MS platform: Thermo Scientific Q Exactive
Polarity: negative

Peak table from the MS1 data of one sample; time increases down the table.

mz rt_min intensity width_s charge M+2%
141.071 10.38 1.7e5 7 - -
105.955 10.38 3.9e4 4 - -
83.050 10.38 3.4e4 7 - -
96.939 10.41 1.6e5 6 - -
120.987 10.41 3.1e4 58 - -
140.963 10.42 1.9e5 6 - -
217.108 10.42 3.6e4 115 - -
154.940 10.42 3.0e4 58 - -
156.999 10.43 8.9e4 5 - -
652.171 10.44 3.7e4 7 - -
136.863 10.44 3.4e4 10 - -
141.070 10.45 1.8e5 5 - -
78.981 10.45 5.7e4 7 - -
97.000 10.46 1.5e5 5 - -
96.939 10.46 1.3e5 12 - -
96.960 10.49 2.4e5 12 - -
140.963 10.53 1.9e5 8 - -
156.999 10.53 8.1e4 4 - -
141.071 10.54 1.7e5 7 - -
333.029 10.56 1.9e5 9 2 -
165.041 10.56 3.6e4 171 - -
667.064 10.59 2.2e5 10 1 45
334.026 10.59 9.6e4 9 - -
156.999 10.59 8.0e4 2 - -
633.127 10.59 6.4e4 12 1 -
105.955 10.59 4.0e4 10 - -
709.122 10.59 2.9e4 10 - -
136.863 10.60 3.9e4 6 - -
306.067 10.61 4.6e4 11 - -
179.038 10.62 1.9e5 12 - -
132.868 10.63 1.3e5 172 - -
134.865 10.63 8.1e4 161 - -
104.021 10.63 4.7e4 182 - -
306.040 10.63 3.7e4 14 - -
105.955 10.64 4.3e4 6 - -
388.541 10.64 3.4e4 8 - -
83.049 10.65 4.3e4 10 - -
136.863 10.67 3.4e4 6 - -
140.963 10.69 1.9e5 3 - -
83.001 10.69 4.2e4 16 - -
78.936 10.69 4.1e4 16 - -
481.977 10.71 5.6e4 17 - -
140.963 10.74 1.9e5 6 - -
96.939 10.75 8.4e4 9 - -
423.030 10.75 7.9e4 18 - -
179.038 10.76 1.8e5 9 - -
156.999 10.78 9.0e4 4 - -
105.955 10.82 3.3e4 9 - -
141.070 10.84 1.9e5 18 - -
179.038 10.89 1.9e5 15 - -
156.999 10.95 8.9e4 11 - -
105.017 10.96 1.0e5 183 - -
105.955 10.98 3.3e4 6 - -
83.050 10.99 3.2e4 15 - -
140.964 11.00 1.8e5 9 - -
96.939 11.00 7.7e4 17 - -
78.936 11.00 3.0e4 24 - -
521.983 11.02 4.1e4 29 - -
156.998 11.03 8.3e4 3 - -
141.071 11.05 1.8e5 4 - -
83.001 11.07 3.3e4 4 - -
442.017 11.07 3.1e4 28 - -
535.084 11.08 9.7e4 10 2 -
179.038 11.17 1.8e5 4 - -
140.963 11.17 1.8e5 4 - -
83.001 11.17 4.3e4 10 - -
97.000 11.25 6.7e4 8 - -
83.049 11.25 4.3e4 8 - -
140.963 11.28 1.6e5 3 - -
156.998 11.31 9.4e4 6 - -
265.057 11.31 3.5e4 27 - -
140.963 11.32 1.6e5 4 - -
96.939 11.34 5.8e4 14 - -
83.001 11.34 4.0e4 11 - -
105.955 11.34 3.2e4 4 - -
141.071 11.36 1.8e5 10 - -
97.000 11.36 6.5e4 3 - -
83.049 11.36 4.2e4 19 - -
156.998 11.37 8.5e4 4 - -
227.101 11.39 7.6e4 37 - -
179.038 11.40 1.9e5 17 - -
141.071 11.40 1.7e5 6 - -
97.000 11.40 6.2e4 6 - -
115.004 11.41 3.5e4 39 - -
140.963 11.44 1.2e5 6 - -
140.964 11.50 1.7e5 8 - -
156.998 11.50 9.0e4 15 - -
96.939 11.50 5.6e4 10 - -
83.001 11.50 4.1e4 5 - -
141.071 11.53 1.6e5 9 - -
97.000 11.53 5.7e4 10 - -
105.955 11.54 3.6e4 11 - -
98.974 11.56 3.2e4 9 - -
140.963 11.60 1.5e5 3 - -
105.955 11.65 3.3e4 3 - -
83.001 11.67 4.2e4 17 - -
154.940 11.67 2.9e4 24 - -
217.108 11.73 3.2e4 10 - -
140.964 11.75 1.7e5 5 - -
156.998 11.76 8.0e4 4 - -
141.070 11.78 1.7e5 5 - -
98.974 11.83 3.2e4 11 - -
141.071 11.86 1.7e5 7 - -
97.001 11.88 4.2e4 5 - -
140.963 11.90 1.7e5 6 - -
96.939 11.90 4.8e4 16 - -
83.001 11.90 4.2e4 16 - -
156.998 11.94 8.4e4 10 - -
156.998 11.99 8.9e4 4 - -
204.971 12.04 5.8e4 94 - -
97.001 12.09 4.2e4 13 - -
181.947 12.10 3.0e4 176 - -
217.108 12.13 3.0e4 22 - -
115.004 12.16 3.3e4 16 - -
105.955 12.17 3.6e4 16 - -
156.999 12.19 8.5e4 11 - -
140.963 12.20 1.7e5 5 - -
96.939 12.20 4.4e4 7 - -
83.001 12.20 4.2e4 9 - -
154.940 12.20 3.0e4 27 - -
143.991 12.21 6.5e4 99 - -
141.071 12.23 1.7e5 8 - -
156.998 12.23 9.1e4 3 - -
105.955 12.26 3.3e4 5 - -
141.071 12.29 1.7e5 4 - -
115.004 12.29 3.1e4 4 - -
156.998 12.30 8.8e4 7 - -
140.963 12.31 1.7e5 3 - -
140.964 12.34 1.9e5 5 - -
181.009 12.36 6.8e4 128 - -
217.108 12.39 3.2e4 16 - -
156.998 12.40 8.3e4 2 - -
83.049 12.40 4.4e4 14 - -
142.996 12.43 3.4e4 27 - -
96.939 12.45 4.9e4 2 - -
83.001 12.45 4.1e4 2 - -
105.955 12.45 3.8e4 4 - -
277.129 12.46 5.8e4 197 - -
97.000 12.46 5.4e4 3 - -
231.087 12.46 5.2e4 264 - -
289.129 12.46 2.9e4 193 - -
156.999 12.47 8.4e4 6 - -
140.963 12.48 1.7e5 4 - -
83.001 12.49 4.7e4 9 - -
177.077 12.49 4.0e4 177 - -
96.939 12.51 5.5e4 9 - -
180.924 12.52 4.2e4 173 - -
120.987 12.52 3.1e4 9 - -
291.145 12.53 3.6e4 172 - -
141.070 12.55 2.0e5 3 - -
223.020 12.55 1.5e5 176 - -
97.000 12.55 5.4e4 14 - -
217.108 12.55 3.2e4 5 - -
155.063 12.55 3.1e4 83 - -
156.998 12.56 9.3e4 4 - -
246.981 12.56 5.8e4 91 - -
140.963 12.58 2.0e5 2 - -
299.006 12.59 3.4e4 51 - -
233.103 12.60 5.1e4 178 - -
273.134 12.60 3.6e4 182 - -
105.955 12.61 3.9e4 9 - -
141.071 12.63 2.1e5 9 1 -
234.976 12.63 7.0e4 91 - -
217.108 12.63 3.3e4 10 - -
203.023 12.64 7.1e4 47 - -
140.963 12.65 1.5e5 4 - -
146.966 12.67 2.8e5 134 - -
136.863 12.67 3.4e4 17 - -
314.946 12.67 3.2e4 37 - -
220.996 12.68 3.2e4 30 - -
282.958 12.70 8.5e4 138 - -
134.866 12.70 5.0e4 163 - -
105.955 12.70 3.7e4 4 - -
218.006 12.71 8.9e4 79 - -
202.026 12.71 7.0e4 52 1 -
121.072 12.71 3.1e4 25 - -
143.916 12.72 1.0e5 52 - -
224.803 12.74 3.5e4 79 - -
105.955 12.75 3.8e4 4 - -
140.964 12.76 1.9e5 7 - -
260.976 12.76 9.8e4 174 - -
97.001 12.76 4.9e4 11 - -
174.992 12.79 1.8e5 75 - -
141.071 12.79 1.8e5 8 - -
175.061 12.79 8.2e4 89 - -
99.006 12.80 2.4e5 293 - -
156.999 12.80 9.1e4 12 - -
217.108 12.81 3.1e4 162 - -
131.035 12.83 9.2e4 52 - -
132.982 12.86 3.3e4 38 - -
103.004 12.88 3.0e5 29 - -
115.004 12.88 6.9e4 36 - -
177.040 12.88 5.5e4 15 - -
98.972 12.90 4.6e4 9 - -
120.038 12.90 3.7e4 3 - -
118.051 12.90 3.0e4 18 - -
255.197 12.90 2.9e4 4 - -
184.098 12.91 8.5e4 45 - -
269.212 12.91 7.6e4 2 - -
203.056 12.91 6.0e4 12 - -
240.871 12.91 4.6e4 7 - -
306.077 12.91 3.9e4 7 - -
271.228 12.91 3.7e4 3 - -
165.041 12.91 3.3e4 6 - -
189.040 12.93 5.2e4 12 - -
175.025 12.95 5.8e4 9 - -
163.025 12.95 2.9e4 11 - -
97.000 12.96 6.8e4 7 - -
205.035 12.98 3.5e4 15 - -
98.956 12.98 3.2e4 9 - -
156.999 12.99 9.6e4 11 - -
179.038 13.01 2.1e5 94 - -
196.976 13.01 5.0e4 9 - -
173.009 13.01 4.1e4 25 - -
272.883 13.01 3.7e4 11 - -
111.009 13.02 2.6e5 22 1 -
134.895 13.02 2.1e5 10 - -
141.071 13.02 1.4e5 9 - -
117.929 13.02 1.3e5 11 - -
136.892 13.02 6.7e4 9 - -
159.939 13.02 5.9e4 10 - -
118.927 13.02 3.4e4 11 - -
158.939 13.03 2.9e5 11 - -
195.906 13.03 2.4e5 11 1 -
196.895 13.03 1.1e5 9 - -
236.953 13.03 9.8e4 10 - -
140.963 13.04 1.5e5 6 - -
160.935 13.04 1.2e5 9 - -
156.999 13.04 1.1e5 3 - -
96.939 13.04 9.1e4 9 - -
192.911 13.04 8.4e4 9 - -
114.934 13.04 5.5e4 11 - -
83.001 13.04 3.5e4 19 - -
99.926 13.05 1.8e5 50 - -
194.030 13.05 1.3e5 19 - -
115.921 13.05 6.4e4 10 - -
196.902 13.06 3.8e4 8 - -
132.924 13.06 3.6e4 11 - -
174.934 13.06 3.2e4 12 - -
179.038 13.08 2.2e5 10 - -
98.974 13.08 6.1e4 42 - -
336.887 13.08 3.5e4 32 - -
293.997 13.08 2.9e4 19 - -
194.946 13.09 1.9e5 27 - -
294.993 13.09 1.2e5 19 - -
176.936 13.09 9.5e4 25 - -
97.000 13.09 9.1e4 9 - -
159.965 13.09 7.1e4 24 - -
154.941 13.09 3.7e4 19 - -
78.937 13.09 3.1e4 10 - -
165.041 13.09 3.0e4 131 - -
174.947 13.10 3.0e5 47 - -
155.064 13.11 3.7e4 10 - -
78.981 13.11 3.2e4 10 - -
254.913 13.11 3.0e4 17 - -
191.104 13.11 3.0e4 15 - -
141.070 13.12 1.4e5 4 - -
140.963 13.13 1.4e5 3 - -
97.000 13.13 7.3e4 4 - -
96.939 13.14 9.3e4 6 - -
78.936 13.14 3.3e4 17 - -
255.197 13.15 2.9e4 9 - -
198.918 13.16 3.6e4 44 - -
83.050 13.17 3.5e4 4 - -
314.905 13.18 3.7e4 25 - -
140.963 13.19 1.5e5 6 - -
96.939 13.19 8.9e4 4 - -
154.940 13.19 4.0e4 25 - -
83.001 13.19 3.9e4 17 - -
115.004 13.21 3.4e4 14 - -
97.000 13.23 8.1e4 4 - -
78.981 13.23 2.9e4 26 - -
96.939 13.24 7.3e4 25 - -
83.001 13.27 3.4e4 18 - -
140.963 13.28 1.3e5 6 - -
140.964 13.33 1.4e5 8 - -
143.108 13.35 1.6e5 149 1 -
179.038 13.36 2.3e5 24 - -
157.123 13.36 1.9e5 533 - -
155.063 13.39 4.2e4 15 - -
83.049 13.39 3.6e4 30 - -
141.071 13.40 1.5e5 26 - -
140.963 13.41 1.5e5 4 - -
141.070 13.44 1.3e5 17 - -
154.941 13.47 3.7e4 18 - -
140.964 13.49 1.3e5 4 - -
105.955 13.52 3.8e4 13 - -
97.000 13.53 5.6e4 14 - -
154.940 13.62 4.0e4 9 - -
83.001 13.62 3.6e4 10 - -
155.064 13.65 4.1e4 11 - -
156.999 13.66 1.3e5 41 - -
98.974 13.66 3.6e4 4 - -
140.963 13.69 1.5e5 11 - -
96.939 13.69 5.3e4 9 - -
154.940 13.69 4.2e4 10 - -
83.001 13.69 3.8e4 11 - -
155.064 13.76 4.1e4 7 - -
141.071 13.77 1.5e5 6 - -
97.000 13.77 5.0e4 6 - -
140.962 13.77 4.5e4 3 - -
140.964 13.80 1.5e5 5 - -
96.939 13.80 4.9e4 8 - -
154.940 13.80 4.0e4 11 - -
83.001 13.80 3.5e4 10 - -
179.038 13.85 2.2e5 52 - -
171.139 13.86 1.1e5 531 - -
129.092 13.90 7.1e4 149 - -
141.070 13.92 8.9e4 4 - -
140.962 13.93 6.8e4 4 - -
97.000 13.93 4.7e4 11 - -
141.071 13.94 1.5e5 14 - -
115.077 13.99 1.4e5 549 - -
97.000 13.99 4.3e4 7 - -
155.064 13.99 4.0e4 13 - -
154.940 14.04 4.2e4 20 - -
120.987 14.05 3.0e4 26 - -
140.963 14.06 1.5e5 10 - -
96.939 14.06 4.7e4 20 - -
83.001 14.06 3.9e4 20 - -
141.070 14.08 1.2e5 7 - -
293.176 14.14 2.4e5 3 1 -
124.052 14.14 1.5e5 3 - -
269.212 14.14 1.1e5 3 - -
158.082 14.14 1.1e5 3 - -
213.150 14.14 9.6e4 3 - -
172.098 14.14 9.2e4 4 - -
297.243 14.14 8.3e4 3 - -
144.067 14.14 8.2e4 3 - -
271.228 14.14 7.5e4 3 - -
224.166 14.14 6.8e4 3 - -
255.197 14.14 6.2e4 4 - -
173.118 14.14 5.7e4 3 - -
99.047 14.14 5.2e4 3 - -
187.134 14.14 3.5e4 3 - -
239.129 14.14 3.5e4 3 - -
227.129 14.14 3.4e4 3 - -
83.049 14.15 3.4e4 9 - -
140.964 14.17 1.5e5 6 - -
96.939 14.17 4.4e4 4 - -
120.017 14.18 3.0e4 142 - -
156.998 14.23 1.3e5 34 - -
141.070 14.35 1.5e5 6 - -
156.998 14.35 1.1e5 4 - -
97.000 14.35 4.2e4 35 - -
116.035 14.38 2.4e5 3 - -
140.964 14.38 1.6e5 4 - -
130.051 14.38 1.4e5 3 - -
124.052 14.38 1.1e5 3 - -
144.067 14.38 1.0e5 3 - -
92.034 14.38 8.9e4 3 - -
158.082 14.38 8.5e4 3 - -
118.051 14.38 8.0e4 3 - -
100.004 14.38 7.0e4 3 - -
104.021 14.38 5.6e4 9 - -
72.993 14.38 5.6e4 3 - -
83.049 14.38 4.9e4 14 - -
83.001 14.38 4.8e4 11 - -
116.973 14.38 4.6e4 3 - -
102.020 14.38 4.1e4 4 - -
89.051 14.38 3.4e4 3 - -
141.030 14.38 3.2e4 4 - -
153.017 14.38 3.0e4 3 - -
140.963 14.45 1.4e5 9 - -
154.940 14.45 4.0e4 12 - -
96.939 14.45 4.0e4 12 - -
141.070 14.54 1.5e5 18 - -
155.063 14.54 4.2e4 35 - -
140.964 14.57 1.5e5 7 - -
154.940 14.57 4.2e4 8 - -
179.038 14.59 2.4e5 32 - -
156.998 14.61 1.3e5 22 - -
246.981 14.67 4.8e4 124 - -
141.071 14.72 1.5e5 8 - -
140.964 14.74 1.5e5 4 - -
140.963 14.80 1.4e5 8 - -
181.009 14.84 6.4e4 131 - -
156.998 14.85 1.3e5 25 - -
155.064 14.88 3.6e4 11 - -
97.001 14.89 3.5e4 11 - -
141.070 14.94 1.4e5 17 - -
176.984 14.97 3.8e4 148 - -
340.924 14.97 3.1e4 112 - -
198.954 14.98 7.3e4 163 - -
204.971 15.03 5.3e4 116 - -
280.957 15.16 3.9e4 138 - -
156.998 15.19 1.3e5 14 - -
140.964 15.24 1.4e5 6 - -
94.951 15.24 3.0e4 32 - -
96.939 15.25 4.1e4 33 - -
179.038 15.26 2.3e5 25 - -
155.064 15.26 3.1e4 4 - -
83.001 15.32 2.9e4 2 - -
141.071 15.38 1.4e5 5 - -
97.001 15.38 4.2e4 13 - -
155.064 15.38 3.3e4 7 - -
132.868 15.40 1.0e5 16 - -
77.015 15.40 3.7e4 4 - -
105.955 15.40 3.4e4 14 - -
134.866 15.41 3.9e4 17 - -
